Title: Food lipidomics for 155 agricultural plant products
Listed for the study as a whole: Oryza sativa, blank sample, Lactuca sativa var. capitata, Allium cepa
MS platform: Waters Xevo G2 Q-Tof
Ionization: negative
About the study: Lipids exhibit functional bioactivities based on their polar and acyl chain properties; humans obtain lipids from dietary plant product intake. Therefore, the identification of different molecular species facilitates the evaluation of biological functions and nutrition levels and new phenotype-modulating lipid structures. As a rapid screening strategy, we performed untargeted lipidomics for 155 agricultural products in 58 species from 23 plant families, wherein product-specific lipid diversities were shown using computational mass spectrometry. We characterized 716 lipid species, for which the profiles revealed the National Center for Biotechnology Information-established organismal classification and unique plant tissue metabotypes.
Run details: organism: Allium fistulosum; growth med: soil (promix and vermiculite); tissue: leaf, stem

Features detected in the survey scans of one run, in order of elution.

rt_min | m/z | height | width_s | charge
9.53 | 261.8950 | 2.4e2 | 2 | -
9.53 | 219.8426 | 2.3e2 | 1 | -
9.53 | 101.9323 | 3.3e2 | 1 | -
9.53 | 134.8917 | 2.5e2 | 4 | -
9.53 | 691.4264 | 2.3e2 | 2 | -
9.54 | 106.0397 | 3.8e2 | 2 | -
9.54 | 670.4654 | 3.3e2 | 1 | -
9.55 | 696.4730 | 5.7e2 | 3 | -
9.55 | 320.7170 | 3.8e2 | 3 | -
9.56 | 324.7107 | 3.8e2 | 2 | -
9.56 | 318.7194 | 2.3e2 | 3 | -
9.56 | 148.0534 | 3.8e2 | 1 | -
9.56 | 199.8087 | 3.7e2 | 2 | -
9.56 | 142.8842 | 3.4e2 | 4 | -
9.57 | 669.4505 | 8.2e2 | 4 | 1
9.57 | 162.8371 | 2.8e2 | 1 | -
9.57 | 485.2814 | 2.4e2 | 2 | -
9.57 | 136.8866 | 2.0e2 | 2 | -
9.58 | 697.4812 | 5.9e2 | 3 | -
9.58 | 137.0100 | 2.8e2 | 2 | -
9.58 | 322.7158 | 6.5e2 | 4 | -
9.58 | 219.8448 | 5.1e2 | 2 | -
9.58 | 187.9422 | 2.3e2 | 1 | -
9.59 | 693.4424 | 5.7e2 | 1 | -
9.59 | 144.8802 | 4.9e2 | 4 | -
9.60 | 197.8063 | 4.3e2 | 4 | -
9.60 | 136.0516 | 3.6e2 | 2 | -
9.60 | 320.7121 | 4.4e2 | 3 | -
9.60 | 123.0567 | 4.4e2 | 1 | -
9.61 | 696.4652 | 4.6e2 | 1 | -
9.62 | 195.8104 | 5.2e2 | 4 | -
9.62 | 320.7191 | 3.2e2 | 2 | -
9.62 | 672.4670 | 5.3e2 | 5 | -
9.62 | 187.9446 | 3.7e2 | 2 | -
9.62 | 691.4349 | 3.0e2 | 4 | -
9.62 | 127.0510 | 2.3e2 | 2 | -
9.62 | 939.5352 | 2.0e2 | 2 | -
9.63 | 693.4501 | 4.6e2 | 2 | -
9.63 | 673.4767 | 2.0e2 | 2 | -
9.64 | 255.8246 | 2.2e2 | 2 | -
9.64 | 430.6249 | 2.0e2 | 2 | -
9.64 | 938.5353 | 2.8e2 | 2 | -
9.64 | 159.9809 | 2.6e2 | 1 | -
9.65 | 670.4507 | 3.5e2 | 2 | -
9.65 | 1004.8451 | 2.1e2 | 2 | -
9.66 | 691.4259 | 2.2e2 | 2 | -
9.66 | 142.8853 | 4.3e2 | 1 | -
9.66 | 430.6354 | 4.2e2 | 2 | -
9.66 | 697.4865 | 4.8e2 | 2 | -
9.67 | 144.8823 | 5.0e2 | 3 | -
9.67 | 134.0362 | 4.2e2 | 3 | -
9.68 | 197.8081 | 6.6e2 | 5 | -
9.69 | 670.4522 | 3.6e2 | 3 | -
9.69 | 220.8496 | 2.5e2 | 2 | -
9.69 | 1003.8481 | 4.7e2 | 4 | 1
9.69 | 142.8818 | 3.1e2 | 5 | -
9.69 | 937.5445 | 3.0e2 | 2 | -
9.70 | 199.8041 | 3.4e2 | 3 | -
9.71 | 127.0528 | 6.2e2 | 2 | -
9.71 | 693.4507 | 3.9e2 | 2 | -
9.72 | 672.4691 | 5.7e2 | 5 | -
9.72 | 758.4526 | 3.2e2 | 2 | -
9.72 | 938.5303 | 2.4e2 | 3 | -
9.72 | 110.0435 | 2.2e2 | 1 | -
9.73 | 674.4728 | 3.2e2 | 1 | -
9.73 | 261.8890 | 2.9e2 | 3 | -
9.73 | 101.9336 | 2.5e2 | 2 | -
9.73 | 1002.8433 | 8.0e2 | 5 | -
9.74 | 320.7152 | 5.2e2 | 5 | -
9.74 | 937.5409 | 2.8e2 | 2 | -
9.74 | 106.0427 | 2.6e2 | 2 | -
9.74 | 124.0518 | 2.6e2 | 4 | -
9.75 | 697.4783 | 5.1e2 | 2 | -
9.75 | 159.9766 | 2.4e2 | 3 | -
9.75 | 693.4439 | 3.8e2 | 4 | -
9.75 | 101.9302 | 2.2e2 | 1 | -
9.76 | 106.0400 | 3.6e2 | 1 | -
9.76 | 182.8388 | 3.3e2 | 3 | -
9.76 | 157.9295 | 2.5e2 | 3 | -
9.76 | 670.4633 | 3.0e2 | 2 | -
9.77 | 1002.8455 | 5.3e2 | 2 | -
9.77 | 144.8815 | 3.6e2 | 4 | -
9.77 | 195.8121 | 4.5e2 | 4 | -
9.77 | 219.8483 | 4.1e2 | 4 | -
9.77 | 937.5303 | 4.6e2 | 5 | -
9.77 | 123.0555 | 2.6e2 | 2 | -
9.78 | 130.0404 | 3.0e2 | 1 | -
9.78 | 124.0531 | 2.4e2 | 6 | -
9.79 | 698.4759 | 2.9e2 | 2 | -
9.79 | 201.9607 | 2.8e2 | 2 | -
9.79 | 137.0103 | 4.0e2 | 1 | -
9.79 | 1003.8559 | 2.3e2 | 2 | -
9.80 | 197.8063 | 5.6e2 | 3 | -
9.80 | 127.0458 | 3.6e2 | 2 | -
9.80 | 146.8783 | 2.5e2 | 1 | -
9.80 | 159.9754 | 2.3e2 | 6 | -
9.80 | 673.4638 | 2.0e2 | 3 | -
9.80 | 199.8041 | 3.7e2 | 1 | -
9.81 | 952.5156 | 2.4e2 | 2 | -
9.81 | 1002.8358 | 2.3e2 | 3 | -
9.81 | 195.8109 | 4.8e2 | 3 | -
9.82 | 101.9351 | 2.4e2 | 3 | -
9.82 | 199.8075 | 2.1e2 | 2 | -
9.83 | 937.5147 | 3.2e2 | 2 | -
9.83 | 691.4289 | 3.0e2 | 6 | -
9.83 | 696.4612 | 7.8e2 | 2 | -
9.83 | 197.8096 | 6.5e2 | 5 | -
9.84 | 693.4620 | 5.6e2 | 3 | -
9.84 | 670.4559 | 3.5e2 | 2 | -
9.85 | 144.8817 | 6.7e2 | 2 | -
9.85 | 219.8451 | 4.8e2 | 4 | -
9.85 | 221.8424 | 2.4e2 | 3 | -
9.85 | 318.7168 | 3.1e2 | 2 | -
9.85 | 134.0300 | 2.0e2 | 2 | -
9.85 | 430.6305 | 2.1e2 | 1 | -
9.86 | 221.8481 | 4.0e2 | 3 | -
9.86 | 123.0545 | 3.3e2 | 2 | -
9.87 | 672.4707 | 7.1e2 | 2 | -
9.87 | 320.7156 | 3.2e2 | 3 | -
9.88 | 106.0449 | 3.0e2 | 2 | -
9.88 | 142.8824 | 3.0e2 | 2 | -
9.90 | 124.0529 | 6.8e2 | 2 | -
9.90 | 670.4525 | 5.2e2 | 2 | -
9.90 | 696.4731 | 3.6e2 | 3 | -
9.90 | 127.0527 | 2.0e2 | 4 | -
9.90 | 101.9341 | 1.9e2 | 4 | -
9.91 | 756.4540 | 2.1e2 | 2 | -
9.91 | 130.0385 | 2.2e2 | 2 | -
9.92 | 195.8081 | 2.8e2 | 2 | -
9.92 | 197.8061 | 5.4e2 | 2 | -
9.92 | 320.7119 | 2.6e2 | 3 | -
9.93 | 219.8456 | 3.7e2 | 4 | -
9.93 | 670.4602 | 3.4e2 | 5 | -
9.93 | 691.4366 | 2.5e2 | 2 | -
9.93 | 107.0251 | 2.4e2 | 2 | -
9.94 | 142.8796 | 3.3e2 | 7 | -
9.94 | 195.8124 | 4.5e2 | 5 | -
9.95 | 197.8101 | 6.2e2 | 2 | -
9.95 | 123.0569 | 2.8e2 | 4 | -
9.95 | 124.0477 | 2.8e2 | 1 | -
9.95 | 673.4730 | 2.6e2 | 2 | -
9.95 | 157.9289 | 2.5e2 | 1 | -
9.95 | 697.4816 | 3.9e2 | 2 | -
9.95 | 693.4598 | 5.2e2 | 3 | -
9.95 | 182.8370 | 3.8e2 | 1 | -
9.95 | 187.9447 | 3.4e2 | 2 | -
9.96 | 148.0549 | 2.2e2 | 2 | -
9.96 | 101.9323 | 3.7e2 | 2 | -
9.96 | 110.0330 | 2.8e2 | 1 | -
9.96 | 146.8784 | 2.6e2 | 2 | -
9.97 | 938.5492 | 4.3e2 | 1 | -
9.98 | 148.0462 | 2.4e2 | 2 | -
9.98 | 113.0003 | 2.1e2 | 2 | -
9.99 | 669.4556 | 8.2e2 | 2 | -
9.99 | 691.4547 | 3.4e2 | 2 | -
9.99 | 124.0572 | 1.9e2 | 1 | -
10.00 | 106.0408 | 3.5e2 | 3 | -
10.00 | 199.8021 | 3.9e2 | 2 | -
10.00 | 320.7167 | 4.2e2 | 6 | -
10.00 | 322.7209 | 2.4e2 | 2 | -
10.01 | 696.4655 | 4.1e2 | 6 | -
10.02 | 324.7123 | 2.7e2 | 5 | -
10.02 | 144.8817 | 4.6e2 | 2 | -
10.03 | 670.4547 | 4.2e2 | 3 | -
10.03 | 134.0364 | 2.0e2 | 3 | -
10.03 | 159.9796 | 3.2e2 | 2 | -
10.03 | 673.4736 | 2.6e2 | 3 | -
10.03 | 182.8320 | 2.5e2 | 1 | -
10.04 | 769.4433 | 3.7e2 | 1 | -
10.04 | 199.8074 | 2.7e2 | 2 | -
10.04 | 952.5287 | 2.4e2 | 2 | -
10.05 | 187.9420 | 2.6e2 | 4 | -
10.05 | 148.0529 | 3.9e2 | 2 | -
10.05 | 101.9331 | 2.6e2 | 4 | -
10.06 | 221.8398 | 4.3e2 | 1 | -
10.06 | 938.5347 | 3.9e2 | 3 | -
10.07 | 106.0407 | 3.2e2 | 2 | -
10.07 | 697.4848 | 2.9e2 | 4 | -
10.07 | 951.5117 | 2.7e2 | 1 | -
10.08 | 197.8087 | 5.1e2 | 7 | -
10.08 | 485.2835 | 2.2e2 | 2 | -
10.08 | 144.8804 | 6.2e2 | 3 | -
10.09 | 939.5292 | 3.1e2 | 2 | -
10.09 | 255.8244 | 2.2e2 | 3 | -
10.09 | 187.9485 | 2.2e2 | 2 | -
10.10 | 693.4555 | 4.3e2 | 6 | -
10.10 | 672.4802 | 3.1e2 | 2 | -
10.10 | 698.4907 | 2.1e2 | 2 | -
10.10 | 219.8454 | 2.1e2 | 2 | -
10.10 | 123.0594 | 2.0e2 | 3 | -
10.11 | 673.5002 | 3.3e2 | 2 | -
10.11 | 157.9303 | 1.9e2 | 2 | -
10.11 | 144.8837 | 3.4e2 | 2 | -
10.12 | 134.0366 | 3.7e2 | 2 | -
10.12 | 124.0528 | 2.9e2 | 2 | -
10.12 | 136.0530 | 2.2e2 | 2 | -
10.12 | 219.8522 | 2.0e2 | 2 | -
10.13 | 231.9335 | 2.4e2 | 2 | -
10.13 | 754.4340 | 2.8e2 | 2 | -
10.14 | 112.9936 | 4.1e2 | 1 | -
